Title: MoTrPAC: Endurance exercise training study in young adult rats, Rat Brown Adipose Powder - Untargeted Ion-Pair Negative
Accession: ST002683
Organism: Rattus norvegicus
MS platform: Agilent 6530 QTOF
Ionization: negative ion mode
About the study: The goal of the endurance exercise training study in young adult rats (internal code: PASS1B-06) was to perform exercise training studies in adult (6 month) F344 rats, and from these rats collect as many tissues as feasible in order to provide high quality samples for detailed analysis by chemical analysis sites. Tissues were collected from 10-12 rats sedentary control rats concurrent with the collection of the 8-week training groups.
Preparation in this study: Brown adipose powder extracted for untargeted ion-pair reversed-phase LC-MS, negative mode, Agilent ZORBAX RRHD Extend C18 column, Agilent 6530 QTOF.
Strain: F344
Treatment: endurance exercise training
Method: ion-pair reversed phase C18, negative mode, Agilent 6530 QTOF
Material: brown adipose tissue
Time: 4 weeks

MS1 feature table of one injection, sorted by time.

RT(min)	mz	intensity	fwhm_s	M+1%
15.42	979.576	6.0e3	4	52
15.42	988.158	4.7e3	8	26
15.42	1064.553	4.6e3	4	39
15.42	481.305	3.3e3	3	-
15.42	363.222	2.7e3	6	-
15.42	1073.136	2.7e3	7	37
15.42	1149.531	2.6e3	4	-
15.44	1030.353	9.7e3	9	38
15.44	1104.684	9.1e3	5	63
15.44	1084.619	8.1e3	5	65
15.44	665.341	6.9e3	6	30
15.44	662.365	5.9e3	6	37
15.44	1163.646	4.9e3	8	60
15.44	1169.597	4.6e3	6	74
15.44	506.325	2.7e3	7	-
15.44	566.347	2.5e3	6	45
15.44	613.288	2.5e3	5	-
15.45	729.385	1.0e4	5	35
15.45	774.566	4.8e3	4	-
15.45	1189.661	3.6e3	5	59
15.45	748.548	2.6e3	4	62
15.45	561.357	2.5e3	37	-
15.45	1052.335	2.5e3	9	64
15.47	923.246	8.9e3	6	39
15.47	1008.223	7.5e3	5	34
15.47	335.221	6.6e3	6	22
15.47	1093.202	5.1e3	5	34
15.47	1178.178	3.9e3	6	41
15.47	435.253	3.3e3	6	-
15.47	633.352	3.2e3	5	54
15.47	543.448	3.1e3	5	56
15.47	821.434	2.6e3	5	-
15.47	457.402	2.3e3	8	-
15.47	832.516	2.2e3	5	-
15.49	338.195	8.2e3	5	-
15.49	741.809	5.7e3	5	-
15.49	848.582	4.6e3	4	69
15.49	826.786	4.6e3	5	-
15.49	395.249	4.5e3	5	-
15.49	911.764	3.5e3	4	-
15.49	996.740	2.9e3	4	-
15.49	283.241	2.8e3	8	-
15.49	1081.714	2.7e3	7	-
15.50	511.305	5.9e3	4	27
15.50	494.214	2.2e3	5	-
15.52	1120.668	5.3e3	5	54
15.52	1179.630	4.1e3	6	62
15.52	576.373	2.2e3	38	-
15.54	1094.653	9.0e3	6	50
15.54	766.301	4.9e3	5	27
15.54	763.327	4.5e3	4	40
15.54	439.275	4.3e3	4	-
15.54	640.348	2.8e3	7	-
15.55	241.217	6.8e3	6	22
15.55	1058.592	4.6e3	5	-
15.55	483.300	3.4e3	5	-
15.55	499.279	2.5e3	6	-
15.57	1109.185	9.2e3	8	34
15.57	1194.163	6.1e3	8	38
15.57	743.447	4.8e3	8	58
15.57	1143.570	3.6e3	5	-
15.57	526.460	2.3e3	10	-
15.57	529.432	2.3e3	6	-
15.57	527.328	2.2e3	6	-
15.59	606.239	6.7e3	7	35
15.59	691.216	6.3e3	6	21
15.59	504.311	4.6e3	6	-
15.59	776.193	4.2e3	6	28
15.59	798.565	3.6e3	5	-
15.59	946.148	3.0e3	6	-
15.59	861.171	3.0e3	6	-
15.59	341.318	2.1e3	7	-
15.60	623.416	8.7e3	7	49
15.60	470.214	6.9e3	4	29
15.60	485.145	5.5e3	4	-
15.60	544.283	4.5e3	49	-
15.60	711.284	4.3e3	5	28
15.60	467.240	3.8e3	6	-
15.60	782.569	3.7e3	4	-
15.60	796.259	3.7e3	7	-
15.60	626.308	3.5e3	7	-
15.60	881.237	3.1e3	6	-
15.60	558.261	2.7e3	5	-
15.60	824.592	2.1e3	9	52
15.60	482.170	2.1e3	5	-
15.62	609.352	7.6e3	6	32
15.62	466.295	7.2e3	6	39
15.62	737.487	4.5e3	5	45
15.62	594.343	4.4e3	4	-
15.62	606.377	3.4e3	6	46
15.62	982.209	3.0e3	13	-
15.62	966.214	2.3e3	5	-
15.62	1051.190	2.1e3	7	-
15.62	682.388	2.0e3	7	-
15.62	971.172	2.0e3	5	-
15.64	631.259	5.4e3	6	-
15.64	716.237	4.1e3	5	-
15.64	475.246	3.2e3	5	-
15.64	520.312	3.1e3	6	-
15.64	801.215	3.0e3	5	-
15.64	886.192	2.8e3	5	-
15.64	812.583	2.4e3	5	-
15.65	656.315	7.4e3	6	37
15.65	911.248	5.2e3	6	40
15.65	741.291	4.4e3	7	45
15.65	605.453	3.8e3	3	-
15.65	402.297	3.3e3	27	44
15.65	546.285	2.7e3	6	-
15.65	495.139	2.5e3	25	-
15.67	788.582	6.9e3	4	41
15.67	826.270	6.5e3	6	37
15.67	547.277	6.2e3	6	-
15.67	717.234	4.7e3	6	23
15.67	802.212	4.6e3	6	29
15.67	632.257	4.5e3	6	28
15.67	996.224	3.3e3	6	-
15.67	1081.202	2.8e3	7	49
15.67	887.189	2.8e3	6	-
15.67	1166.179	2.2e3	7	42
15.67	650.367	2.1e3	7	47
15.67	1057.144	2.1e3	6	-
15.69	461.145	8.7e3	6	24
15.69	299.260	7.3e3	6	20
15.69	443.239	6.9e3	6	25
15.69	449.188	6.0e3	6	-
15.69	231.944	5.9e3	23	-
15.69	666.432	5.9e3	4	38
15.69	663.457	5.4e3	4	-
15.69	680.297	5.3e3	6	35
15.69	609.526	4.0e3	6	54
15.69	774.565	3.4e3	6	-
15.69	883.674	3.1e3	4	-
15.69	765.274	2.5e3	5	-
15.69	531.192	2.5e3	5	-
15.69	528.217	2.4e3	5	-
15.69	972.165	2.3e3	7	33
15.69	458.170	2.3e3	6	-
15.69	678.394	2.0e3	7	-
15.70	567.342	3.5e3	7	-
15.70	750.072	2.0e3	12	-
15.70	947.866	1.9e3	6	78
15.72	996.742	9.5e3	20	10
15.72	651.079	3.1e3	21	-
15.72	566.101	2.3e3	24	-
15.72	416.284	2.3e3	4	-
15.72	613.336	2.2e3	5	-
15.72	665.095	2.0e3	22	-
15.74	316.921	5.6e3	24	-
15.74	868.064	3.2e3	22	30
15.74	953.041	3.0e3	11	-
15.74	736.057	2.1e3	23	-
15.75	384.312	3.1e3	5	-
15.75	631.472	2.5e3	7	-
15.77	411.252	9.8e3	5	26
15.77	543.341	9.4e3	6	32
15.77	565.287	7.0e3	5	26
15.77	540.367	4.3e3	6	37
15.77	735.242	3.7e3	5	-
15.77	650.266	3.1e3	6	-
15.77	706.313	2.9e3	6	31
15.77	820.222	2.2e3	5	-
15.77	681.490	2.1e3	4	-
15.78	852.611	4.8e3	4	44
15.78	450.299	3.2e3	6	-
15.78	805.441	3.2e3	4	55
15.78	1051.516	2.0e3	7	54
15.80	1180.194	8.8e3	8	29
15.80	1108.714	5.5e3	5	82
15.80	664.382	4.7e3	5	-
15.80	667.356	4.5e3	7	-
15.80	1193.692	4.1e3	4	62
15.80	568.316	2.1e3	47	-
15.82	267.233	9.3e3	5	22
15.82	472.246	2.1e3	6	-
15.83	415.308	6.1e3	4	22
15.83	494.300	4.9e3	84	46
15.83	1122.994	2.9e3	10	-
15.85	974.384	3.6e3	6	70
15.85	481.124	2.5e3	24	-
15.85	1059.363	2.0e3	4	-
15.85	580.117	2.0e3	24	34
15.87	1081.719	8.2e3	20	12
15.87	602.349	8.1e3	5	-
15.87	569.359	4.6e3	7	-
15.87	596.356	3.3e3	8	52
15.87	1038.019	2.9e3	22	24
15.88	610.374	7.5e3	7	-
15.88	1166.696	7.0e3	20	-
15.88	611.373	5.1e3	7	-
15.88	695.350	2.8e3	6	49
15.88	701.399	2.5e3	5	-
15.88	712.441	2.4e3	6	-
15.88	578.346	2.1e3	10	61
15.90	715.415	6.8e3	6	46
15.90	877.501	2.6e3	6	51
15.90	755.446	2.5e3	6	60
15.90	800.393	2.2e3	5	-
15.92	250.145	5.2e3	6	-
15.93	744.288	1.0e4	5	31
15.93	1032.368	8.8e3	7	49
15.93	829.265	6.4e3	5	43
15.93	914.242	5.6e3	5	-
15.93	387.252	4.9e3	5	33
15.93	390.227	4.8e3	5	24
15.93	999.219	4.7e3	5	-
15.93	1084.198	4.5e3	5	36
15.93	571.352	3.7e3	8	-
15.93	1169.173	3.3e3	5	-
15.93	1054.350	2.4e3	6	-
15.93	205.084	2.1e3	5	-
15.95	970.669	6.0e3	3	56
15.95	486.379	5.3e3	7	30
15.95	1160.130	5.0e3	4	-
15.95	489.356	3.5e3	7	28
15.95	1153.564	2.8e3	4	-
15.95	161.094	2.5e3	6	-
15.95	491.323	2.4e3	16	-
15.97	543.306	7.5e3	5	-
15.97	983.608	6.1e3	4	53
15.97	647.290	4.1e3	5	28
15.97	1068.585	3.9e3	4	-
15.97	644.319	3.2e3	6	34
15.98	1173.628	6.9e3	5	65
15.98	1075.713	4.2e3	6	56
15.98	828.611	3.3e3	6	51
15.98	500.264	2.7e3	8	-
15.98	513.275	2.0e3	4	-
15.98	727.642	2.0e3	22	70
16.00	835.548	5.4e3	6	44
16.00	437.268	4.4e3	7	-
16.00	415.308	2.9e3	6	-
16.00	560.335	2.1e3	14	-
16.00	441.249	2.1e3	5	-
16.00	820.517	2.0e3	18	50
16.02	1190.719	7.5e3	6	60
16.02	749.358	5.4e3	7	40
16.02	143.992	5.2e3	62	-
16.02	834.532	4.5e3	13	-
16.02	558.331	4.2e3	8	-
16.02	752.332	4.2e3	10	-
16.02	746.384	4.1e3	6	39
16.02	1187.743	3.9e3	4	66
16.02	610.406	3.0e3	4	-
16.03	848.547	3.2e3	13	-
16.03	523.327	2.5e3	7	38
16.03	606.381	2.0e3	6	-
16.05	355.264	7.2e3	5	33
16.07	506.325	8.6e3	6	31
16.07	948.552	2.1e3	5	58
16.07	923.865	2.0e3	7	-
16.08	419.240	8.4e3	7	26
16.08	615.457	5.4e3	6	47
16.08	425.189	5.3e3	5	-
16.08	618.433	3.4e3	5	35
16.08	1056.819	2.7e3	4	52
16.08	630.388	2.2e3	4	-
16.10	437.144	7.4e3	6	-
16.10	608.394	3.8e3	8	44
16.10	811.677	3.2e3	5	62
16.10	439.140	3.0e3	6	-
16.10	504.217	2.4e3	8	28
16.10	414.358	2.1e3	5	-
16.12	611.368	7.9e3	8	-
16.12	549.343	3.2e3	6	46
16.12	434.170	2.3e3	8	-
16.13	1180.194	9.7e3	16	34
16.13	62.987	2.1e3	10	-
16.15	528.475	2.1e3	7	-
16.18	559.472	2.7e3	9	56
16.18	669.459	2.4e3	5	-
16.18	1051.516	2.3e3	15	-
16.20	416.242	1.0e4	6	23
16.20	413.268	7.1e3	5	24
16.20	537.489	4.6e3	6	-
16.20	854.628	4.1e3	4	60
16.20	460.185	2.9e3	7	-
16.20	732.455	2.5e3	8	54
16.22	463.160	8.3e3	7	29
16.22	316.921	5.7e3	85	-
16.22	667.488	5.5e3	5	-
16.22	451.204	5.3e3	7	25
16.22	670.462	4.9e3	6	39
16.22	889.589	3.1e3	5	57
16.22	889.725	2.6e3	4	-
16.22	886.606	2.6e3	5	-
16.22	530.233	2.2e3	7	25
16.23	445.255	7.4e3	7	31
16.23	494.312	4.9e3	7	41
16.23	611.543	4.2e3	7	47
16.23	533.207	2.7e3	6	-
16.25	771.480	3.1e3	9	60
16.27	684.346	3.7e3	6	-
16.27	566.102	3.1e3	61	-
16.27	939.279	2.1e3	6	-
16.27	934.521	2.0e3	4	-
16.28	596.393	6.3e3	7	-
16.28	280.159	5.6e3	141	-
16.28	854.300	2.5e3	7	47
16.30	549.292	6.9e3	5	30
16.30	634.271	6.3e3	5	24
16.30	719.247	5.4e3	5	26
16.30	804.225	3.7e3	6	32
16.30	889.202	3.3e3	6	34
16.30	126.989	2.7e3	28	-
16.30	974.179	2.5e3	7	-
16.30	546.313	2.1e3	5	-
16.30	1144.134	2.0e3	5	-
16.32	578.350	4.0e3	6	41
16.35	354.227	3.1e3	5	-
16.35	351.252	2.4e3	5	-
16.37	569.357	3.7e3	9	-
16.37	1122.996	3.6e3	81	-
16.37	566.380	2.0e3	10	-
16.40	492.319	3.7e3	9	-
16.40	391.291	2.6e3	7	-
16.42	708.328	2.6e3	6	25
16.43	443.248	3.3e3	6	35
16.43	604.366	3.3e3	6	-
16.43	444.316	2.4e3	5	-
16.45	389.268	5.1e3	5	-
16.45	392.242	4.9e3	5	25
16.45	386.328	3.6e3	5	-
16.45	684.346	3.3e3	6	45
16.45	597.396	2.2e3	8	-
16.45	1024.256	2.1e3	7	-
16.45	939.278	2.1e3	9	-
16.45	769.324	2.0e3	8	43
16.47	953.041	3.3e3	81	39
16.47	357.281	2.9e3	9	-
16.47	854.300	2.8e3	7	-
16.47	1194.209	2.0e3	7	-
16.48	467.287	3.3e3	9	47
16.48	867.538	3.2e3	12	-
16.48	868.064	3.1e3	80	43
16.50	396.147	4.6e3	87	-
16.50	821.034	2.5e3	42	-
16.52	861.504	2.6e3	4	67
16.52	1039.231	1.9e3	33	-
16.53	1166.696	9.6e3	81	-
16.53	494.300	4.2e3	65	-
16.53	351.252	2.7e3	5	-
16.53	354.228	2.5e3	7	-
16.55	231.944	6.9e3	84	-
16.57	1038.019	3.5e3	64	-
16.58	772.512	3.7e3	17	66
16.58	445.369	3.1e3	5	-
16.60	748.487	3.0e3	10	44
16.60	1106.472	2.3e3	29	49
16.62	571.373	4.3e3	7	45
16.63	459.330	3.7e3	7	41
16.63	877.556	3.1e3	33	50
16.65	295.264	7.7e3	7	18
16.65	572.312	3.3e3	8	42
16.65	568.394	2.0e3	10	44
16.75	417.323	8.2e3	7	33
16.80	415.324	3.1e3	5	-
16.82	333.280	4.7e3	6	-
16.82	590.392	2.7e3	5	-
16.83	976.245	3.9e3	6	46
16.83	1146.201	3.0e3	6	52
16.83	1061.224	3.0e3	8	59
16.85	721.314	7.5e3	6	37
16.85	806.290	7.0e3	6	39
16.85	891.268	5.5e3	6	41
16.85	633.360	2.6e3	8	-
16.87	382.131	2.0e3	18	-
16.88	352.246	2.6e3	109	-
16.88	369.300	2.4e3	7	-
16.92	610.409	3.4e3	9	53
16.92	793.532	2.4e3	15	-
16.93	577.375	8.1e3	7	36
16.93	613.384	6.7e3	9	-
16.93	484.277	3.9e3	11	40
16.93	662.353	2.5e3	7	56
16.93	875.544	2.4e3	23	-
16.93	747.331	2.1e3	5	-
16.95	763.581	8.6e3	32	-
16.97	846.555	5.4e3	43	-
16.97	626.548	2.4e3	38	-
16.98	729.595	3.4e3	17	-
17.03	359.296	2.7e3	5	-
17.05	447.271	9.3e3	7	21
17.05	463.289	5.1e3	6	28
17.05	453.220	4.7e3	7	34
17.05	945.489	3.3e3	6	-
17.07	671.521	6.9e3	5	28
17.07	465.175	6.7e3	8	28
17.07	674.495	3.8e3	6	-
17.07	1029.876	2.8e3	10	103
17.07	462.201	2.8e3	7	-
17.07	895.772	2.8e3	4	54
17.07	535.223	2.4e3	6	-
17.08	613.560	4.8e3	8	52
17.08	1011.859	4.0e3	11	80
17.08	983.818	2.6e3	7	72
17.08	532.250	2.4e3	7	-
17.12	821.505	2.0e3	18	-
17.13	935.515	8.5e3	61	-
17.13	572.312	4.0e3	6	47
17.15	615.536	3.4e3	5	-
